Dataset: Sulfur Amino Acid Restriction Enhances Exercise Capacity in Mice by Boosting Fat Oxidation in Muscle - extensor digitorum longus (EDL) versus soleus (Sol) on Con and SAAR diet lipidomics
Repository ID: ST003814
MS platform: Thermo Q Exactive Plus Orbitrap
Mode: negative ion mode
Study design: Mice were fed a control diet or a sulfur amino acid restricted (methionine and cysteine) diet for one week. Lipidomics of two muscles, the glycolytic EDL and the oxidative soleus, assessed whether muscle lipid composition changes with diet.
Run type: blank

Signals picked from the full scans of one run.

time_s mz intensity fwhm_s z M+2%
1202 227.165 6.2e4 132 - -
1203 747.644 6.5e4 36 - -
1203 231.124 6.0e4 45 - -
1204 965.568 7.9e4 11 - -
1204 475.255 6.1e4 21 - -
1206 962.596 8.4e5 11 1 19
1207 763.635 1.4e5 14 - -
1207 759.959 1.1e5 20 - -
1209 781.588 6.7e4 32 - -
1211 805.645 6.8e4 15 - -
1213 801.842 7.6e4 48 - -
1213 283.415 7.6e4 43 - -
1213 297.135 5.9e4 29 - -
1216 787.828 7.8e4 52 1 -
1216 327.254 5.8e4 32 - -
1217 744.278 9.4e4 27 - -
1217 438.177 6.4e4 18 - -
1217 301.202 6.3e4 52 - -
1218 760.312 1.4e5 11 - -
1218 660.918 6.0e4 17 - -
1218 343.213 6.0e4 63 - -
1220 331.140 8.1e4 41 - -
1220 756.670 6.0e4 21 - -
1220 283.155 5.9e4 29 - -
1221 223.134 6.0e4 22 - -
1223 794.543 6.5e4 59 - -
1223 283.114 6.4e4 13 - -
1225 289.129 5.9e4 24 - -
1227 791.636 6.5e4 31 - -
1227 454.172 5.9e4 20 - -
1228 758.978 1.4e5 24 - -
1231 742.332 6.2e4 27 - -
1231 770.361 6.0e4 8 - -
1235 990.627 2.8e5 13 1 20
1235 259.082 7.5e4 27 - -
1235 277.144 7.3e4 70 - -
1239 740.591 8.7e4 150 - -
1239 941.857 7.1e4 52 - -
1239 213.077 6.0e4 58 - -
1239 227.165 6.0e4 21 - -
1241 759.975 8.6e4 14 - -
1251 846.600 5.9e4 32 - -
1253 808.279 6.6e4 11 - -
